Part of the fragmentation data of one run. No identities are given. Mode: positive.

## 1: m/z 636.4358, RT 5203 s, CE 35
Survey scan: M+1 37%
619.207 [12] 618.390 [100] 617.611 [74] 608.789 [12] 600.289 [83] 592.090 [13] 589.974 [16] 582.081 [16] 567.490 [10] 549.501 [22] 538.608 [14] 508.548 [11] 500.564 [11] 490.160 [12] 449.712 [11] 432.303 [22] 366.339 [13] 360.274 [11] 315.219 [18] 312.195 [12] 307.064 [11] 286.343 [12] 273.193 [11] 235.054 [13] 225.174 [20] 221.225 [29] 209.074 [13] 197.116 [11]

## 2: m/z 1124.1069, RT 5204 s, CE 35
1106.227 [9] 1105.513 [60] 1092.652 [38] 1080.343 [17] 1038.646 [16] 1007.380 [15] 999.801 [14] 994.632 [59] 991.138 [11] 989.739 [5] 958.507 [22] 904.087 [9] 891.573 [50] 873.060 [27] 835.654 [100] 815.455 [16] 802.570 [14] 649.417 [12] 628.681 [20] 617.649 [10] 581.309 [49] 507.124 [16] 496.347 [21] 398.145 [13] 316.138 [10]

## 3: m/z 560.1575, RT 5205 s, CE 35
542.366 [5] 541.392 [7] 526.708 [9] 526.035 [100] 492.070 [37] 458.059 [7] 434.400 [3] 433.502 [6] 425.040 [25] 411.380 [2] 399.428 [5] 391.065 [18] 377.290 [2] 365.757 [2] 357.013 [13] 331.651 [3] 323.098 [10] 271.061 [3] 203.086 [5]

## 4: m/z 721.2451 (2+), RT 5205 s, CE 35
886.697 [11] 703.521 [14] 702.481 [100] 693.636 [18] 677.348 [42] 674.526 [10] 649.545 [9] 606.548 [12] 605.677 [13] 605.024 [11] 591.667 [10] 590.586 [28] 589.980 [14] 585.517 [12] 558.101 [15] 508.630 [9] 499.133 [14] 493.366 [10] 492.392 [69] 491.672 [49] 470.235 [27] 469.584 [20] 435.327 [13] 409.455 [11] 371.367 [11] 353.442 [11] 326.959 [15] 303.170 [11]

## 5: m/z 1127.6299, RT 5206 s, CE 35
1110.065 [92] 1109.271 [11] 1090.674 [21] 1039.530 [33] 1000.885 [44] 965.134 [10] 955.424 [51] 929.677 [13] 912.783 [15] 897.843 [68] 879.836 [13] 875.675 [9] 861.613 [17] 851.379 [15] 847.695 [20] 821.995 [13] 816.486 [100] 768.902 [26] 730.378 [50] 675.071 [24] 605.623 [34] 509.333 [17] 507.560 [31] 497.352 [13] 491.031 [40] 435.345 [10]

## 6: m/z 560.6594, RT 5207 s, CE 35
527.223 [3] 526.221 [100] 492.024 [20] 458.236 [5] 434.249 [2] 433.411 [3] 425.678 [5] 425.017 [14] 399.927 [6] 391.235 [15] 357.163 [9] 323.743 [2] 323.045 [5] 271.137 [3] 203.029 [4]

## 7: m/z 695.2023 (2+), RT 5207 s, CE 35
677.456 [92] 676.546 [85] 663.543 [100] 659.736 [23] 651.465 [25] 649.574 [28] 636.431 [9] 635.515 [16] 634.799 [13] 627.426 [13] 626.232 [35] 596.334 [15] 589.306 [9] 577.764 [14] 560.133 [24] 558.258 [9] 553.523 [13] 550.794 [23] 521.522 [11] 509.646 [22] 496.733 [16] 474.186 [14] 443.060 [18] 441.586 [31] 432.595 [11] 389.328 [11] 356.288 [10] 355.305 [20]

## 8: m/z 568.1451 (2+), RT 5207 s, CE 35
797.157 [52] 796.254 [26] 795.212 [7] 729.058 [10] 728.360 [6] 660.896 [3] 550.301 [4] 549.351 [5] 534.664 [6] 533.727 [65] 499.622 [12] 465.677 [3] 453.161 [3] 441.253 [3] 440.613 [3] 435.348 [2] 433.066 [100] 432.424 [30] 399.700 [2] 398.997 [63] 398.353 [16] 385.177 [5] 365.018 [46] 364.264 [12] 331.741 [3] 331.019 [50] 271.063 [20] 203.047 [36]

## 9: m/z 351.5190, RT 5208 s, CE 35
340.721 [2] 339.199 [6] 334.333 [6] 333.196 [17] 331.023 [100] 305.136 [3] 293.185 [3] 277.261 [4] 177.081 [3]

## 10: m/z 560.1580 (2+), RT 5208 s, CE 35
781.088 [7] 713.094 [3] 541.424 [2] 526.067 [100] 492.144 [28] 458.022 [5] 434.315 [2] 433.542 [5] 425.080 [17] 399.738 [2] 391.065 [16] 365.406 [2] 357.072 [11] 331.535 [2] 323.112 [9] 271.019 [3] 203.015 [4]

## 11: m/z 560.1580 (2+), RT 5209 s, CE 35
782.210 [2] 781.143 [7] 713.082 [2] 527.138 [2] 526.214 [100] 492.728 [9] 492.014 [18] 457.934 [2] 434.422 [2] 433.769 [4] 425.652 [6] 424.976 [13] 399.753 [4] 391.167 [13] 365.462 [3] 357.152 [9] 331.630 [3] 323.211 [10] 271.013 [2] 202.989 [4]

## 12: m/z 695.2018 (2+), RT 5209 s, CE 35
677.426 [51] 676.591 [41] 663.398 [100] 659.531 [9] 658.786 [11] 634.731 [16] 627.222 [34] 625.845 [28] 596.882 [25] 596.015 [15] 575.286 [7] 565.280 [9] 562.890 [10] 560.148 [13] 532.320 [9] 524.544 [8] 515.242 [14] 509.442 [7] 507.426 [7] 493.446 [16] 492.712 [19] 490.438 [11] 480.192 [8] 425.283 [16] 424.249 [15] 423.327 [18] 403.250 [8] 281.304 [9]

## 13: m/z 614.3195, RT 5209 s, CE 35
604.008 [16] 597.343 [38] 596.380 [89] 595.494 [100] 581.709 [15] 577.542 [46] 555.380 [25] 553.567 [22] 545.934 [17] 545.135 [17] 507.199 [19] 502.239 [13] 479.317 [30] 462.921 [14] 448.420 [19] 442.396 [14] 435.971 [16] 430.041 [15] 427.181 [14] 412.252 [14] 411.084 [19] 400.234 [16] 389.109 [13] 381.389 [23] 351.383 [12] 343.169 [17] 285.727 [18] 265.184 [16]

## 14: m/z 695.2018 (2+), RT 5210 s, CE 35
677.437 [6] 664.369 [3] 560.197 [100] 526.061 [6] 425.201 [3]

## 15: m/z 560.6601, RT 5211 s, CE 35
526.684 [32] 526.057 [100] 492.229 [33] 458.131 [5] 433.994 [3] 433.284 [3] 425.168 [26] 399.801 [4] 391.725 [2] 391.096 [15] 366.074 [3] 365.318 [3] 357.134 [11] 331.699 [2] 323.215 [9] 271.086 [4] 203.072 [5]

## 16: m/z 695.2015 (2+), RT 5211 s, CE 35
677.522 [4] 560.115 [100]

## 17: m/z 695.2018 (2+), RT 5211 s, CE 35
677.668 [75] 676.725 [51] 663.477 [100] 659.564 [11] 648.954 [12] 641.833 [12] 637.690 [16] 626.002 [24] 621.641 [14] 607.294 [36] 596.594 [17] 560.328 [39] 559.429 [21] 551.863 [18] 521.479 [20] 519.338 [11] 513.752 [14] 512.601 [23] 493.225 [31] 492.403 [24] 477.428 [14] 443.188 [20] 424.524 [17] 423.152 [15] 363.227 [11] 339.309 [16] 284.185 [11] 237.414 [19]

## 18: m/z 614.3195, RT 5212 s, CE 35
597.317 [42] 596.494 [56] 595.548 [100] 578.872 [21] 577.527 [28] 570.347 [15] 569.323 [24] 568.032 [32] 556.458 [16] 554.351 [18] 553.641 [17] 549.545 [15] 546.500 [15] 526.796 [17] 511.498 [28] 483.205 [18] 479.245 [92] 477.869 [34] 454.350 [15] 431.407 [16] 425.310 [15] 413.003 [15] 411.368 [18] 397.276 [17] 372.792 [17] 355.109 [20] 271.114 [22] 202.996 [20]

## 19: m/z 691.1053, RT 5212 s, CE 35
679.873 [14] 673.438 [62] 672.390 [100] 658.415 [11] 655.645 [14] 650.361 [11] 646.579 [11] 645.816 [11] 617.527 [10] 615.201 [10] 609.260 [10] 603.960 [23] 601.469 [11] 600.200 [18] 573.417 [15] 560.521 [22] 559.576 [11] 558.511 [10] 555.433 [98] 549.240 [9] 519.616 [11] 491.586 [14] 475.870 [10] 425.474 [9] 420.242 [19] 321.219 [10] 271.135 [16] 270.145 [22]

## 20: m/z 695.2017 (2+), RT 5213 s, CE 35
677.436 [4] 560.774 [6] 560.114 [100] 526.052 [4]

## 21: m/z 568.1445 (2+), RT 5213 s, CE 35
797.026 [52] 796.089 [21] 795.183 [4] 729.026 [12] 728.138 [4] 660.947 [2] 549.391 [4] 533.744 [79] 499.755 [9] 453.264 [4] 452.510 [3] 432.957 [100] 432.218 [27] 407.637 [2] 398.855 [75] 364.864 [52] 330.992 [58] 270.995 [20] 203.019 [30]

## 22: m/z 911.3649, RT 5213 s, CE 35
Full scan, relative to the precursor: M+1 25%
893.368 [6] 892.543 [3] 867.281 [5] 825.347 [13] 683.508 [5] 663.352 [8] 631.406 [4] 519.209 [67] 501.145 [4] 475.188 [4] 433.075 [5] 375.263 [2] 313.083 [3] 271.093 [100]

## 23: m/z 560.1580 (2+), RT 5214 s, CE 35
782.103 [5] 781.108 [9] 713.079 [3] 526.702 [77] 526.057 [100] 493.127 [4] 492.243 [45] 458.221 [6] 445.389 [2] 434.737 [2] 433.893 [8] 432.826 [2] 425.689 [13] 424.978 [21] 400.670 [3] 399.755 [8] 392.256 [3] 391.232 [25] 365.516 [3] 357.204 [18] 331.561 [3] 323.257 [11] 271.030 [4] 203.070 [6]

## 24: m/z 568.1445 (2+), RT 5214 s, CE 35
798.046 [12] 797.054 [35] 796.220 [15] 730.050 [3] 729.050 [7] 728.199 [3] 534.658 [8] 533.828 [31] 500.194 [4] 499.540 [2] 433.112 [100] 399.098 [68] 365.631 [8] 364.948 [29] 331.704 [7] 331.077 [30] 270.997 [11] 203.019 [21]

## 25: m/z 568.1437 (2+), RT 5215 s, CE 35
797.079 [38] 796.259 [24] 794.997 [3] 729.143 [8] 728.220 [4] 549.376 [3] 533.751 [45] 500.218 [3] 499.532 [6] 453.314 [3] 432.878 [100] 419.082 [2] 399.152 [52] 398.415 [15] 364.948 [46] 331.088 [45] 271.028 [15] 203.044 [26]

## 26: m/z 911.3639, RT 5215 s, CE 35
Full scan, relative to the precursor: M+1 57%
893.429 [7] 867.502 [3] 825.155 [8] 683.419 [5] 663.344 [7] 645.328 [5] 631.367 [3] 519.242 [60] 501.190 [3] 483.350 [3] 475.203 [6] 433.035 [8] 313.199 [3] 271.056 [100]

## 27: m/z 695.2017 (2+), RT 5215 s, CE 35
560.501 [100]

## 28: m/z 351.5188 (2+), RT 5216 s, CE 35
341.096 [2] 339.619 [3] 338.882 [6] 334.285 [5] 333.204 [12] 330.947 [100] 305.203 [2] 277.163 [6] 259.147 [2]

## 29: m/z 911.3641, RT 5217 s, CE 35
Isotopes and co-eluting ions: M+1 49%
893.524 [5] 892.738 [4] 867.314 [2] 825.389 [10] 683.481 [3] 663.286 [6] 645.448 [3] 631.376 [4] 519.181 [59] 501.316 [3] 475.275 [4] 433.081 [4] 379.177 [2] 313.125 [4] 271.151 [100]

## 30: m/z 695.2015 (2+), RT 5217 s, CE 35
560.464 [100] 526.399 [5]

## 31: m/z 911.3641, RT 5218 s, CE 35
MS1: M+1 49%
894.519 [2] 893.296 [5] 867.146 [3] 826.358 [2] 825.252 [9] 663.289 [4] 520.297 [9] 519.180 [61] 501.145 [4] 475.088 [5] 433.099 [7] 313.030 [2] 272.170 [10] 271.065 [100]

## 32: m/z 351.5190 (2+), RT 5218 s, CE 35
338.949 [7] 334.206 [4] 333.215 [16] 330.915 [100] 323.161 [2] 321.279 [2] 293.186 [2] 291.155 [2] 277.189 [8]

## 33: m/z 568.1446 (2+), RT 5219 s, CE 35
798.037 [13] 797.099 [32] 796.181 [11] 730.115 [2] 729.061 [5] 728.185 [3] 534.557 [12] 533.860 [37] 499.805 [5] 452.999 [3] 433.096 [100] 399.641 [13] 398.946 [50] 365.048 [36] 331.174 [33] 271.106 [10] 202.987 [19]

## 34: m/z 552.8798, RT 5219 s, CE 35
519.223 [9] 518.368 [100] 517.743 [10] 484.713 [19] 484.056 [20] 450.316 [7] 417.243 [3] 383.307 [2] 315.226 [2] 270.988 [3] 203.083 [4]

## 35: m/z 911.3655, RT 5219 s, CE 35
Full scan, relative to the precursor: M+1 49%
893.550 [4] 826.213 [3] 825.178 [8] 663.373 [6] 631.433 [2] 520.184 [10] 519.164 [62] 501.202 [4] 475.283 [5] 433.163 [6] 313.112 [2] 272.134 [8] 271.109 [100]

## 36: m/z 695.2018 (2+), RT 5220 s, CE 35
560.360 [100]

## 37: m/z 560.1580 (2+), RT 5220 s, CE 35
782.220 [6] 781.097 [5] 714.142 [3] 713.081 [3] 526.702 [100] 526.056 [78] 493.053 [7] 492.291 [43] 458.729 [3] 458.019 [4] 434.864 [2] 434.111 [5] 433.296 [4] 425.758 [18] 425.047 [19] 400.526 [3] 399.715 [7] 391.268 [26] 365.788 [3] 357.277 [14] 331.595 [4] 323.273 [13] 271.087 [3] 202.960 [6]

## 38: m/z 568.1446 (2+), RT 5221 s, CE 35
797.969 [18] 797.019 [43] 795.994 [13] 730.001 [4] 729.006 [10] 661.065 [2] 534.208 [35] 533.493 [20] 499.719 [7] 453.107 [5] 433.558 [28] 432.925 [100] 419.130 [2] 399.077 [73] 365.686 [5] 364.954 [35] 331.687 [7] 331.047 [39] 271.049 [14] 204.082 [2] 203.031 [21]

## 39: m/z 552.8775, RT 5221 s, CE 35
519.202 [9] 518.325 [100] 484.761 [20] 484.064 [17] 450.222 [7] 417.220 [3] 383.234 [2] 315.228 [3] 270.999 [4] 203.020 [5]

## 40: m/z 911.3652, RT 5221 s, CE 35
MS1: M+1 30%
894.411 [3] 893.411 [4] 867.249 [2] 826.461 [2] 825.373 [11] 664.327 [3] 663.360 [7] 631.456 [2] 520.160 [11] 519.174 [59] 501.312 [3] 475.184 [3] 433.062 [9] 313.172 [4] 272.161 [13] 271.062 [100]

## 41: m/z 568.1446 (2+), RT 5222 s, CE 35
799.080 [10] 798.033 [26] 797.128 [53] 796.477 [13] 730.032 [3] 729.068 [12] 598.054 [2] 534.787 [24] 533.961 [39] 501.023 [3] 499.964 [7] 453.218 [5] 433.620 [67] 432.954 [100] 419.078 [3] 400.074 [6] 399.177 [87] 385.339 [3] 366.130 [5] 365.126 [60] 332.089 [3] 331.281 [42] 272.107 [3] 271.030 [18] 204.094 [3] 202.989 [35]

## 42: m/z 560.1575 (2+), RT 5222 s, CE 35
782.094 [3] 781.118 [5] 713.080 [2] 527.195 [8] 526.283 [100] 492.782 [12] 492.069 [14] 458.197 [4] 434.322 [2] 433.669 [3] 425.271 [18] 400.319 [3] 399.501 [3] 391.692 [7] 391.044 [9] 365.649 [2] 357.157 [8] 331.606 [3] 323.286 [9] 271.057 [2] 203.066 [4]

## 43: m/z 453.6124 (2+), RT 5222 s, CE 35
440.850 [4] 436.229 [5] 435.309 [14] 432.950 [100] 432.285 [20] 429.916 [9] 429.036 [3] 425.287 [2] 422.616 [2] 419.094 [6] 412.001 [53] 407.318 [2] 393.240 [3] 369.097 [2] 318.396 [2] 298.444 [5] 202.157 [4]

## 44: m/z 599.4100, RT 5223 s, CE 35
581.499 [55] 580.776 [15] 564.737 [100] 563.619 [13] 531.507 [12] 530.508 [33] 507.472 [61] 496.509 [12] 489.497 [5] 463.899 [91] 463.140 [35] 441.512 [6] 427.416 [4] 403.903 [4] 399.359 [4] 397.758 [4] 395.304 [7] 391.368 [11] 365.362 [5] 359.295 [4] 331.255 [5] 329.197 [4] 327.178 [7] 299.113 [4] 282.977 [5] 221.128 [20] 203.119 [12] 201.910 [14]

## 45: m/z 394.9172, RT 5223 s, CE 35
380.206 [5] 379.293 [8] 377.290 [73] 376.308 [45] 367.336 [11] 366.368 [5] 360.784 [28] 360.027 [10] 353.222 [6] 351.309 [7] 349.375 [16] 348.320 [100] 347.219 [6] 337.368 [6] 336.360 [9] 335.272 [10] 327.117 [15] 311.072 [9] 307.291 [10] 293.363 [42] 290.896 [6] 286.050 [7] 284.302 [7] 225.271 [7] 215.143 [6] 203.053 [13] 155.077 [10] 147.095 [18]

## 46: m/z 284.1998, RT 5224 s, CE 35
267.188 [2] 266.198 [8] 256.213 [33] 254.227 [3] 243.129 [3] 242.206 [5] 200.173 [10] 199.164 [4] 198.102 [3] 186.034 [8] 185.032 [3] 184.106 [2] 182.026 [2] 180.956 [2] 172.119 [4] 171.189 [2] 170.019 [3] 168.118 [5] 158.047 [7] 157.003 [100] 156.014 [31] 144.013 [2] 129.977 [23]

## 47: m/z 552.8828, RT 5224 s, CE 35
535.415 [2] 534.416 [3] 518.729 [100] 518.075 [97] 485.134 [11] 484.332 [58] 451.171 [3] 450.358 [14] 426.217 [4] 416.805 [8] 383.086 [4] 349.124 [3] 315.186 [3] 271.064 [6] 203.055 [9]

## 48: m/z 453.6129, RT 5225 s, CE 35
441.222 [4] 436.297 [6] 435.300 [15] 432.892 [100] 432.214 [12] 429.781 [10] 429.054 [3] 419.688 [3] 418.779 [3] 413.052 [3] 412.074 [49] 408.113 [3] 393.194 [3] 379.228 [2] 351.953 [2] 318.699 [2] 298.365 [4] 202.090 [3]

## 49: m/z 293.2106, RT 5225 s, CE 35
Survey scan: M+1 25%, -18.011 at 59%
275.188 [100] 257.179 [4] 170.999 [10] 169.090 [3]

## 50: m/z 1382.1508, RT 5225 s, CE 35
1364.325 [100] 1363.002 [69] 1261.626 [18] 1257.938 [26] 1247.427 [49] 929.189 [44] 912.451 [26] 907.757 [68] 895.638 [28] 883.725 [37] 804.055 [27] 764.741 [33]

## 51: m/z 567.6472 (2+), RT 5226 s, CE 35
797.214 [7] 796.078 [59] 795.032 [17] 728.037 [12] 727.180 [3] 549.365 [15] 539.053 [2] 534.090 [8] 533.441 [100] 526.414 [3] 525.405 [3] 522.923 [3] 521.250 [3] 499.562 [24] 434.783 [3] 432.641 [52] 431.970 [38] 418.985 [4] 398.625 [41] 397.905 [16] 385.060 [5] 365.171 [5] 364.338 [31] 330.785 [28] 330.059 [8] 273.158 [3] 271.130 [19] 203.060 [28]

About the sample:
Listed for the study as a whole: Petroselinum crispum, blank sample
Instrument: LTQ-FT (Thermo Fisher Scientific)
Sample: treatment: cultivation shelf grown; cultivar: Paramount; organism: Petroselinum crispum; tissue: shoot
Title: LC-MS analysis of parsley
